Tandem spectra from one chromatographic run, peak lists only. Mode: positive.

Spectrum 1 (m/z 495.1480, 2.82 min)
495.152[100%], 409.109[38%], 247.096[21%], 410.114[15%], 207.064[12%], 177.054[10%], 208.068[8%], 227.163[8%], 191.112[7%], 455.222[7%], 127.042[6%], 213.064[6%], 453.214[5%], 377.152[5%], 278.187[5%], 147.046[5%], 178.055[5%], 175.147[4%], 231.049[4%], 145.031[4%], 339.105[4%], 479.224[4%], 175.036[4%], 452.098[4%], 179.061[4%], 358.096[4%], 121.100[4%], 209.157[4%], 245.890[4%], 251.086[4%], 442.097[4%], 187.074[4%], 230.075[4%], 97.036[3%], 449.863[3%], 493.530[3%]

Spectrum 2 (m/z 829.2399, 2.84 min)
271.060[100%], 827.228[51%], 825.964[12%], 272.062[12%], 273.074[11%], 315.086[9%], 195.027[6%], 375.085[6%], 809.216[6%], 153.017[5%], 503.137[5%], 648.158[4%], 793.226[4%]

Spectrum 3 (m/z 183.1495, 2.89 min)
183.147[100%], 159.970[85%], 156.138[53%], 141.957[24%], 97.968[19%], 115.978[17%], 131.976[14%], 123.120[12%], 161.970[8%], 177.980[7%], 159.031[6%], 159.931[6%], 113.968[6%], 105.078[5%], 142.950[4%]

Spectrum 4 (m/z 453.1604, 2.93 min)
436.143[100%], 191.081[32%], 393.128[20%], 140.079[15%], 164.039[13%], 201.011[12%], 323.657[12%], 451.111[12%], 207.069[11%], 364.954[11%], 438.157[11%], 277.097[10%], 308.107[10%], 349.106[10%], 388.108[10%], 133.030[10%], 213.011[10%], 264.247[10%], 312.884[10%], 351.044[9%], 412.762[9%], 159.094[9%], 374.138[9%], 385.055[9%], 87.906[8%], 104.090[8%], 264.141[8%], 313.107[8%], 349.136[8%], 441.538[8%], 240.138[8%], 279.091[8%], 189.146[8%], 229.079[8%], 233.088[8%], 307.088[8%]

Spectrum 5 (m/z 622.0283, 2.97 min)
622.028[100%], 317.066[25%], 207.068[11%], 540.018[11%], 175.038[9%], 85.028[7%], 246.918[6%], 620.245[5%], 475.986[5%], 393.976[4%], 151.112[4%], 139.111[4%], 208.065[4%], 250.910[4%], 286.930[4%], 377.083[4%], 119.955[4%], 248.982[4%], 396.843[4%], 456.082[4%], 460.185[4%], 559.172[4%], 119.048[3%], 219.137[3%], 220.975[3%], 413.984[3%], 157.063[3%], 318.051[3%], 373.970[3%], 461.523[3%], 177.058[3%], 225.088[3%], 415.984[3%], 175.072[3%], 175.145[3%], 267.937[3%]

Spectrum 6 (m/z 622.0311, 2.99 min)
622.027[100%], 317.069[48%], 207.066[45%], 175.039[12%], 318.075[12%], 540.005[11%], 145.051[9%], 369.116[9%], 85.029[7%], 245.936[7%], 331.956[6%], 341.270[5%], 147.039[5%], 151.040[5%], 477.985[5%], 351.113[5%], 179.078[5%], 475.993[5%], 204.974[4%], 321.237[4%], 619.961[4%], 558.159[4%], 285.021[4%], 508.614[4%], 245.998[4%], 583.677[4%], 229.083[4%], 232.923[4%], 252.109[4%], 273.072[4%], 119.054[3%], 185.922[3%], 441.282[3%], 303.239[3%], 359.081[3%], 535.063[3%]

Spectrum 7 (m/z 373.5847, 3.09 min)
273.076[100%], 153.020[54%], 274.075[21%], 203.024[16%], 147.045[12%], 365.070[12%], 189.009[11%], 347.061[8%], 185.009[8%], 194.999[7%], 140.987[6%], 206.997[6%], 353.078[5%], 110.974[5%], 159.004[5%], 215.026[5%], 288.014[5%], 147.069[5%], 275.050[5%], 311.056[5%], 144.981[5%], 221.046[5%], 255.018[4%], 255.056[4%], 261.028[4%]

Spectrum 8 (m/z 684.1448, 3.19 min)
271.061[100%], 293.043[48%], 272.067[17%], 294.043[15%], 345.029[14%], 601.145[12%], 666.173[11%], 643.173[10%], 611.627[9%], 363.044[8%], 665.189[8%], 666.228[8%], 664.408[7%], 575.062[7%], 355.090[7%], 387.031[6%], 667.183[6%], 85.030[6%], 538.094[6%], 179.005[6%], 213.102[6%], 417.099[5%], 520.131[5%], 229.122[5%], 295.075[5%], 373.109[5%], 435.034[5%], 669.134[5%], 175.079[5%], 309.008[5%], 446.190[5%], 451.532[5%], 177.057[4%], 230.091[4%], 587.109[4%], 170.072[4%]

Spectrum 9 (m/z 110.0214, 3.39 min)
87.005[100%], 96.011[60%], 90.903[24%], 99.014[23%], 82.996[22%], 98.138[15%], 99.971[15%]

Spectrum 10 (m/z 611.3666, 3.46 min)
307.261[100%], 289.252[58%], 207.064[35%], 309.270[35%], 287.089[31%], 145.050[25%], 555.331[23%], 325.273[22%], 369.116[22%], 308.267[20%], 460.115[20%], 165.128[19%], 287.054[18%], 609.286[16%], 352.138[16%], 221.157[14%], 344.287[14%], 166.132[13%], 271.245[13%], 345.195[13%], 153.022[13%], 164.150[13%], 299.170[13%], 175.051[12%], 484.069[12%], 301.072[12%], 343.212[12%], 592.400[12%], 121.097[12%], 327.294[12%], 343.280[12%], 177.124[11%], 299.106[11%], 537.308[11%], 219.044[11%], 225.043[11%]

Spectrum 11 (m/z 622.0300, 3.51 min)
622.028[100%], 355.118[13%], 393.972[10%], 305.082[9%], 540.002[8%], 337.110[7%], 290.926[6%], 338.112[6%], 153.127[6%], 177.052[5%], 207.068[5%], 289.936[5%], 201.056[4%], 228.915[4%], 391.977[4%], 558.028[4%], 351.963[4%], 454.042[4%], 265.954[4%], 268.923[4%], 517.137[4%], 353.956[4%], 415.983[4%], 395.962[4%], 568.526[4%], 498.097[3%], 619.281[3%], 232.930[3%], 277.085[3%], 287.949[3%], 85.026[3%], 206.078[3%], 233.060[3%], 485.109[3%], 221.043[3%], 491.079[3%]

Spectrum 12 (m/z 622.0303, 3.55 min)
622.028[100%], 287.055[41%], 177.055[12%], 619.190[10%], 287.950[9%], 478.000[9%], 169.048[6%], 393.965[6%], 331.969[5%], 540.019[5%], 612.556[5%], 289.251[4%], 301.079[4%], 161.132[4%], 551.128[4%], 247.930[4%], 393.315[4%], 273.078[4%], 415.967[4%], 477.970[4%], 337.118[3%], 462.674[3%], 459.158[3%], 510.794[3%], 531.579[3%], 254.927[3%], 311.950[3%], 153.016[3%], 298.050[3%], 307.268[3%], 595.171[3%], 602.272[3%], 617.831[3%], 219.110[3%], 265.103[3%], 328.976[3%]

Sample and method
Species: Citrus sinensis
Mass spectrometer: maXis 4G
Preparation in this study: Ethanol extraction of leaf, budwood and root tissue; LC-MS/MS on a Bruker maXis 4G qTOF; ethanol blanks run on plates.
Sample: genotype: rootstock 897 (Cleo x Flying Dragon Trifoliate); setting: orchard grove; disease rating: 4; strain: Ruby Red scion; material: Leaf; health: Sick; extract: ethanol
Title: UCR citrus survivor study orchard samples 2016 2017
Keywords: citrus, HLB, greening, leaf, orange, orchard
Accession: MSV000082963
